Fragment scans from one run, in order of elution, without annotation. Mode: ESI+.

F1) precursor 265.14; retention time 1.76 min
122.1011 48
127.0540 36
139.0877 100
144.0367 30
156.0499 1
223.9443 1
237.0854 2

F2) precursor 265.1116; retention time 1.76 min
122.0585 42
127.0652 32
139.0951 100
143.9842 25
156.0422 1
237.1373 2

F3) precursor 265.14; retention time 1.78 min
122.0999 47
127.0949 34
139.0401 100
144.0632 27
237.1552 2

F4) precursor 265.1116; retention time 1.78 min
122.0684 46
127.0796 35
139.0563 100
144.0544 26
237.0736 2

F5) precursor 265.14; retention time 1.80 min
122.0466 49
127.0736 31
139.0545 100
144.0310 27
156.1380 1
237.0924 1

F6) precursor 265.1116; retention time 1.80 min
81.0692 1
122.0615 60
127.0354 32
139.0848 100
144.0225 36
156.0134 1
224.0494 1
237.1435 2

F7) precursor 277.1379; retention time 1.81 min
127.0455 33
128.0438 1
139.0976 100
140.0277 5
151.0020 32
152.0573 1

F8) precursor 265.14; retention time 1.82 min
122.0495 70
127.1117 36
139.0643 100
144.0557 40
156.0517 2
167.0478 5
202.1435 2
219.0940 1
237.1172 1

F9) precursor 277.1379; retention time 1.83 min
127.1008 32
128.0582 1
139.0482 100
140.0569 5
151.0437 29
152.0152 1

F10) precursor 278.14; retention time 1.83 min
127.0355 30
128.0185 2
139.0753 100
140.0264 6
151.0713 29
152.0039 2

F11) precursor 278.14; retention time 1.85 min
127.0673 29
128.0599 2
139.0795 100
140.0170 6
151.0158 28
152.0421 3

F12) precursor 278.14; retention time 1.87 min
127.0760 30
128.0928 2
139.0895 100
140.0049 7
151.0632 31
152.0714 2

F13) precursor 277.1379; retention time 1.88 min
127.0726 30
128.0475 2
139.1210 100
140.0079 6
151.0281 30
152.0740 1

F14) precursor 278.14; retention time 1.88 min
127.0404 31
128.1021 2
139.0839 100
140.0568 6
151.0435 28
152.0497 2

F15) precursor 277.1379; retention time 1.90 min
127.0642 33
128.0732 1
139.0965 100
140.0459 6
151.0280 30
152.0589 1

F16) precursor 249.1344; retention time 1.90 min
122.0923 9
123.0609 3
124.1328 5
137.1822 2
149.1427 1
150.1025 3
163.1634 1
164.1447 1
174.1270 2
176.0982 3
177.0643 1
178.1353 4
186.1266 2
191.1337 2
203.0980 8
204.0902 23
205.0633 2
206.9084 1
208.8877 6
219.1217 100
220.1426 13
221.1547 59
222.1313 5

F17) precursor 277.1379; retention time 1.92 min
127.0798 31
128.0616 2
139.0345 100
140.0521 5
151.0603 28
152.0434 2
235.0614 1

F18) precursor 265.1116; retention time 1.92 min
122.1097 77
127.1019 33
139.1057 100
144.0272 45
156.0182 2
167.1254 17
202.0251 1
219.0286 2

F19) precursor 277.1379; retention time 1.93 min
127.1008 30
128.0539 1
139.0243 100
140.0535 5
151.0661 31
151.9795 2
235.1432 2

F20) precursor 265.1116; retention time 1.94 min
122.0696 66
127.0783 33
139.0902 100
144.0483 37
155.9959 1
167.0918 7

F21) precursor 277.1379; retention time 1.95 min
127.0553 31
139.1255 100
140.0237 5
151.0564 29
152.0442 1

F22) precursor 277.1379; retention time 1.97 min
127.0801 33
128.0674 2
139.1243 100
140.0146 5
151.0404 30
151.9985 1

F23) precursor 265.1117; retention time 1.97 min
81.1058 1
122.1171 74
127.0743 32
139.0827 100
144.0595 44
155.9961 1
167.1122 6
202.0357 1

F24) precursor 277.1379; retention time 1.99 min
127.0433 33
128.1271 1
139.1120 100
140.0622 5
151.0042 29
152.0804 1
235.1667 1

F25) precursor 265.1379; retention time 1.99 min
122.0714 44
127.1013 33
130.0373 2
131.0351 2
139.0415 100
144.0374 23
167.0325 10
202.0335 2
218.1147 1
219.1061 2
223.9224 1
236.1115 1

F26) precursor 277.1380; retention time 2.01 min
127.0840 30
128.0646 1
139.0569 100
140.0338 5
151.0590 33
152.1165 1
235.1700 2

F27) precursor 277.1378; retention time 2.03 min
127.0246 31
128.0402 1
139.0688 100
139.9867 4
151.0476 30
152.0578 2
235.1936 1

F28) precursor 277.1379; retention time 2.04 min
127.0738 30
128.1095 1
139.0453 100
140.0182 5
151.0932 30
152.0067 2
235.1263 2

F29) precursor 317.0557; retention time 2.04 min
169.0079 9
183.0993 1
196.9664 1
212.9937 3
226.9982 5
230.9438 1
242.9948 8
254.9829 6
271.0291 100
271.9843 11
288.9352 14
289.9265 1

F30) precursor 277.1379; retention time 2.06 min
127.1143 31
128.0400 1
139.0522 100
140.0329 5
151.0446 30
152.0029 1
235.0704 2
277.1347 4

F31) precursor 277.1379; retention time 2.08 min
127.0407 31
128.0868 2
139.1099 100
140.0489 5
150.9921 28
152.0814 2
235.1596 4

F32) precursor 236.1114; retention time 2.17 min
85.0275 2
152.0553 100
152.9983 5
177.0081 7
179.0543 2
194.0650 42
195.0011 4
202.0085 1
209.2136 2
218.9970 1

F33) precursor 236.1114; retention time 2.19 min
85.0521 2
127.1087 1
152.0604 100
153.0499 8
177.0918 5
179.0790 1
194.0618 43
195.0254 5
202.0685 1

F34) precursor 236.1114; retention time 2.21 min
85.0910 3
152.0411 100
152.9970 5
177.0224 7
179.0752 2
191.1530 1
194.0887 45
194.9287 5
202.1007 2
209.1698 2
219.0235 1

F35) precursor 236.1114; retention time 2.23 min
85.0429 1
152.0328 100
153.0219 6
175.0791 1
177.0805 6
179.1667 4
189.0541 3
194.0770 45
194.9625 10
195.8522 1
202.0268 2
209.1568 2
219.1310 1

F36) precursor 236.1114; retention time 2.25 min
113.0605 1
147.1544 1
152.0981 55
153.0096 3
161.1944 1
163.1786 1
177.0195 5
179.0796 8
179.9860 1
189.0888 4
190.9652 1
192.1875 1
194.1132 36
195.0110 12
195.9866 3
201.0418 1
202.2074 1
207.1919 2
208.9821 4
219.0619 1
236.1095 100

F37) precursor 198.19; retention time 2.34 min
72.0484 6
97.0969 41
107.0600 12
109.1362 4
111.1148 20
127.0811 4
128.1429 12
133.0303 5
135.0112 17
136.1649 4
137.1118 5
138.0288 76
139.0660 23
141.0720 14
145.1526 4
151.1753 8
152.0281 16
154.1862 4
155.0060 10
155.9982 47
156.9229 100
157.9025 8
161.0858 25
161.9657 13

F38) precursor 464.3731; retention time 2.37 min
200.1966 10
231.1098 10
264.9118 23
320.2123 42
325.3430 56
337.3436 20
338.0310 11
342.0425 75
343.1904 10
346.0230 62
353.7021 9
364.2133 11
366.2189 20
367.1967 10
370.4511 13
376.0007 13
384.0359 17
384.8249 21
387.9514 18
397.9970 14
402.7853 12
404.9514 9
415.9905 14
417.8510 43
418.8559 32
426.1465 16
427.9226 100
429.0093 30

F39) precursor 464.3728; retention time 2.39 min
149.1041 9
265.0989 8
294.9183 8
320.0058 19
325.2360 12
337.2919 11
338.7588 8
342.2459 28
343.1867 8
344.3964 11
358.0885 6
360.1466 12
360.9975 6
366.3745 8
373.9265 16
383.8154 7
384.8082 15
391.2706 12
401.9075 7
411.7003 5
417.9823 44
421.6711 7
422.7281 100
423.6954 57
426.8990 14
427.5260 41
428.0666 21
441.4792 8

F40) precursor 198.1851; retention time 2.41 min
69.0929 23
81.0971 25
86.1129 11
93.0317 24
95.0346 19
107.0451 33
109.0436 9
111.1014 21
114.0199 8
123.1197 6
125.1136 5
128.1275 9
133.1612 8
135.0821 42
137.0981 9
138.0072 92
139.0586 13
140.0788 9
142.1416 7
151.1251 6
152.1200 9
152.9965 7
155.0598 19
155.9944 54
156.9091 100
160.9216 29
161.9770 9
163.0027 15

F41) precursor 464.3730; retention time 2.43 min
267.0509 15
322.0365 10
325.2395 36
339.0895 9
342.1162 38
343.3660 23
347.9008 10
358.6689 8
360.8993 13
365.7305 14
367.1299 24
367.7565 10
383.8277 36
384.7237 20
385.8682 8
391.4642 9
401.1126 10
416.9058 12
418.0318 17
418.8419 8
420.0605 9
421.8642 8
423.1096 13
423.8098 100
425.1872 12
427.9778 29
428.9147 21
440.0804 18

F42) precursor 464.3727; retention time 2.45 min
143.9996 6
320.0846 26
325.2567 32
337.0348 12
342.1859 11
342.9537 6
343.8426 6
347.9843 7
350.1696 4
365.6705 12
367.3356 7
378.0377 4
383.9906 4
384.7917 15
388.4730 7
397.6547 5
402.1318 10
405.1117 4
414.4507 11
415.2860 9
417.8096 16
418.8860 12
419.5137 8
422.7747 100
423.8107 69
425.7113 6
428.9098 10
440.3047 14

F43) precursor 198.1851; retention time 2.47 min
79.0608 9
83.1096 31
93.0950 15
97.0520 37
111.1184 20
114.1490 13
122.0947 6
124.9761 8
135.1250 10
138.1586 67
139.0899 22
140.1752 4
141.0569 4
151.9911 8
155.0826 10
155.9721 51
156.9193 100
161.0605 24
163.1918 10
169.0733 6

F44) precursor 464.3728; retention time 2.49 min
144.0808 6
264.9959 13
320.1264 26
321.2169 10
325.2774 24
336.1968 6
337.1129 5
339.9972 11
342.0970 44
343.1893 16
380.7609 6
382.9898 8
383.7624 10
384.8529 10
391.8134 7
403.8713 10
404.8175 25
417.0221 6
418.7862 12
420.2010 7
421.7821 6
422.6530 100
423.8122 43
427.2916 35
427.8142 14
428.4613 11
430.9853 15
433.7406 9

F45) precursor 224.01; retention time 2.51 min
126.0985 1
129.0789 1
139.0642 3
147.0358 2
149.0432 7
151.1809 1
163.2104 4
164.1652 3
165.0219 3
166.1380 2
167.1397 1
177.0125 6
177.8947 21
181.1102 1
181.9732 12
182.9075 100
183.9716 6
189.1366 2
194.8215 1
196.0939 2
200.8410 3

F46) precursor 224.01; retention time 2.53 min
133.1152 2
136.1710 1
139.1362 2
149.0343 10
163.1488 4
164.0466 1
165.0363 5
177.1053 7
177.8665 24
179.0807 3
179.9317 3
181.0788 3
181.9431 10
182.9224 100
183.9255 4
187.1837 1
188.9934 2
191.7818 2
195.2479 3
196.2492 2
200.8475 3

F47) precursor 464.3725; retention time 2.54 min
310.8641 8
320.3086 22
325.1116 17
332.9566 6
336.6721 13
337.2893 14
337.9561 9
341.8840 15
342.4017 14
347.8670 7
366.0626 11
366.8739 8
373.6790 6
374.8969 6
383.8983 11
384.9327 9
390.9518 7
400.9567 11
401.9323 13
404.8979 11
405.7657 7
417.8341 26
418.8311 22
421.8805 22
422.6514 100
427.9225 15
435.4853 16
437.7180 8

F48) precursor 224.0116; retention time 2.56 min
100.0997 2
139.0885 2
149.0231 7
149.9651 1
159.0713 2
163.0764 2
164.1893 3
165.1633 3
177.0188 6
177.9470 22
178.9913 2
180.8730 2
181.9120 11
182.9575 100
183.9917 4
191.1509 1
194.0840 1
194.8859 1
195.9735 2
197.1378 1
200.7961 1

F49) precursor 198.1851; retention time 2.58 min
67.0753 3
69.0886 20
81.0900 22
84.1106 4
86.1005 7
95.0221 12
107.0483 20
109.0304 13
114.1193 11
124.9417 5
135.0455 20
137.0149 5
138.0534 45
139.1162 17
141.1260 14
142.0892 6
150.9606 4
152.1648 12
154.8562 8
155.9856 48
156.9308 100
157.9925 7
161.1242 11
161.9488 11
163.0850 13
170.0172 5
170.9601 3
195.2324 3

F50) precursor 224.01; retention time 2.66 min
121.1140 1
139.1117 1
149.1299 8
150.0420 2
161.0283 1
163.1659 2
164.0859 2
177.0349 6
177.9132 14
178.9756 2
180.1880 2
181.1264 3
181.8637 11
182.8930 100
183.8803 5
187.1875 1
194.2426 1
195.1733 4

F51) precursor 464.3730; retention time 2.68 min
262.9904 10
265.1444 14
302.0580 18
318.8319 20
319.8257 31
320.3344 59
320.9515 52
325.0528 89
326.1906 46
342.1729 88
344.2601 15
366.0432 19
390.8250 28
395.0918 22
400.8018 21
404.9304 14
408.9029 9
416.9245 16
417.7727 48
418.7226 79
421.4749 14
422.2924 40
422.8552 100
423.7822 60
427.7499 19
436.4863 18
438.7925 9
440.3096 11

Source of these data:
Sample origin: Thalassiosira pseudonana
MS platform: Thermo Scientific LTQ FT Ultra
Extract: 90:10 water:acetonitrile
Method: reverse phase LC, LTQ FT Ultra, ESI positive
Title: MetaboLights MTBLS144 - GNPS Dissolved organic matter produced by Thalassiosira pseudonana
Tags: Thalassiosira pseudonana
